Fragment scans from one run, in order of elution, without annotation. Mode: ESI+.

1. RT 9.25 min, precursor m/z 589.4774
123.047/5.3
181.026/5.7
209.076/6.9
226.962/5.2
237.115/4.9
264.236/6.8
265.114/5.8
307.171/6.1
334.200/4.8
389.326/7.0
391.313/5.8
393.297/5.4
417.370/8.9
475.387/6.9
487.400/12.2
490.390/6.4
517.409/5.2
525.420/5.2
543.459/6.1
557.471/6.4
559.490/5.3
586.473/11.2
586.501/13.3
586.553/7.6
587.312/6.1
587.365/15.9
587.477/84.6
589.469/100.0

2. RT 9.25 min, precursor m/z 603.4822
193.086/5.9
195.097/5.5
221.159/5.1
225.149/5.6
235.133/5.1
237.097/5.1
249.187/6.6
329.254/5.2
403.371/7.2
404.311/6.8
419.285/5.6
461.316/6.1
487.383/8.0
488.403/6.0
489.324/6.4
489.380/5.2
501.427/7.6
503.406/10.9
504.426/7.3
515.404/6.3
531.432/9.3
532.439/8.6
572.528/6.4
583.521/5.6
600.440/5.3
600.484/12.9
601.291/7.0
601.483/100.0

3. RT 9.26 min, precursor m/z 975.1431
167.053/1.6
185.072/1.3
223.046/1.3
226.914/1.4
226.942/5.6
239.089/1.9
241.099/3.0
299.023/2.2
299.063/1.8
300.058/1.6
301.062/1.8
355.060/1.7
357.059/2.0
376.068/2.0
430.916/3.9
476.994/1.5
499.414/1.5
507.423/1.6
525.391/1.6
535.960/3.0
608.982/2.0
624.047/2.5
625.005/2.0
641.024/1.3
641.087/2.1
644.866/1.3
701.516/1.4
975.143/100.0

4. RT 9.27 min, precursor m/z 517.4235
97.099/3.5
134.997/4.2
158.972/4.5
176.062/7.6
177.154/4.1
184.880/4.7
280.114/3.5
286.184/4.1
404.386/3.7
445.395/5.2
459.245/3.6
477.369/5.5
514.420/4.9
514.534/3.4
515.299/5.3
515.439/47.8
517.419/100.0

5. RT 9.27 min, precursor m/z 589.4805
167.073/8.4
181.086/5.0
195.102/6.6
198.974/5.2
209.077/5.8
223.119/5.2
233.177/5.7
277.166/5.0
293.206/4.8
319.262/4.9
363.260/7.5
445.351/4.8
449.321/5.0
475.368/5.5
487.423/5.9
489.382/11.0
490.394/8.3
491.418/5.3
503.416/5.2
515.451/6.3
517.411/8.3
529.452/5.7
532.421/5.0
545.468/5.2
586.488/19.4
586.583/7.0
587.469/100.0
589.482/88.7

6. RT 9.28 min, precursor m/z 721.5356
158.967/13.6
223.096/6.7
226.953/22.0
237.104/7.0
244.965/7.8
281.118/8.2
405.297/14.2
419.326/9.6
421.258/7.2
433.313/6.8
439.235/9.0
439.288/8.3
440.273/6.7
497.286/9.1
505.222/7.8
545.456/9.5
584.500/30.3
585.499/13.4
617.461/9.6
617.496/7.5
618.468/7.3
718.492/16.9
718.553/20.7
718.638/11.3
719.190/7.8
719.437/9.6
719.540/20.6
721.532/100.0

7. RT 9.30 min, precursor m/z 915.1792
167.049/2.7
170.070/1.5
193.134/1.5
216.908/1.6
226.943/6.2
227.031/1.5
289.189/1.6
299.025/1.5
299.061/2.9
350.155/1.4
352.888/1.6
355.024/1.7
357.079/1.7
373.091/1.7
403.283/1.7
404.918/1.6
414.988/1.6
418.046/2.7
492.998/1.4
500.341/1.8
505.431/1.4
517.345/1.5
559.442/1.7
714.569/1.7
857.211/2.0
911.675/2.0
913.596/1.9
915.180/100.0

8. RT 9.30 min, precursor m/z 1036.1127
200.951/7.3
226.950/11.5
268.949/4.3
282.145/4.2
294.947/3.9
307.144/4.1
317.149/4.9
336.041/5.6
355.074/4.0
358.834/3.8
410.836/5.1
413.331/4.9
430.912/10.8
489.368/3.8
575.270/4.6
584.515/4.8
614.010/4.0
635.444/5.5
670.957/4.0
743.472/4.1
1033.685/4.5
1036.116/100.0

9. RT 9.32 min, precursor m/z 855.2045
184.073/1.7
208.128/1.6
216.925/1.7
224.048/1.3
225.052/1.4
226.951/5.3
279.153/1.3
299.045/2.0
300.041/1.4
301.061/2.5
327.238/1.5
355.063/4.6
356.077/2.8
357.073/2.0
358.993/1.3
359.030/2.1
360.002/1.3
360.032/2.6
360.957/1.3
360.990/1.6
361.030/1.3
413.334/2.5
431.089/2.2
716.611/1.5
784.585/1.3
851.616/1.4
853.618/1.4
855.208/100.0

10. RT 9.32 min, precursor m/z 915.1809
158.961/2.1
167.047/3.1
168.048/2.2
216.928/2.3
226.922/2.4
226.940/3.2
239.094/5.0
243.944/2.2
264.942/2.1
284.898/2.5
293.204/2.9
299.059/4.0
359.025/3.2
361.034/3.0
414.937/2.6
420.915/2.3
441.236/2.1
461.391/2.4
475.991/4.2
477.009/2.2
490.036/2.3
490.413/2.1
575.327/2.2
587.439/2.9
661.808/2.6
885.666/3.3
911.629/2.2
915.172/100.0

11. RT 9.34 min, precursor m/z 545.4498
135.001/6.9
137.041/4.4
161.037/4.6
167.075/5.2
184.889/5.8
200.948/4.7
216.921/12.3
445.350/4.9
500.435/7.3
502.434/5.1
514.444/4.4
542.435/4.7
542.541/6.9
543.051/5.0
543.115/6.1
543.348/4.7
543.449/38.7
545.455/100.0

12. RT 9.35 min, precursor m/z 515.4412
153.057/4.8
176.065/5.0
184.889/5.3
209.107/6.0
242.846/5.3
283.264/11.8
337.244/4.7
499.506/4.3
500.407/4.7
512.520/8.3
513.383/9.8
513.516/8.5
515.440/100.0

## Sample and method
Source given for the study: animalia
Acquired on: maXis
Preparation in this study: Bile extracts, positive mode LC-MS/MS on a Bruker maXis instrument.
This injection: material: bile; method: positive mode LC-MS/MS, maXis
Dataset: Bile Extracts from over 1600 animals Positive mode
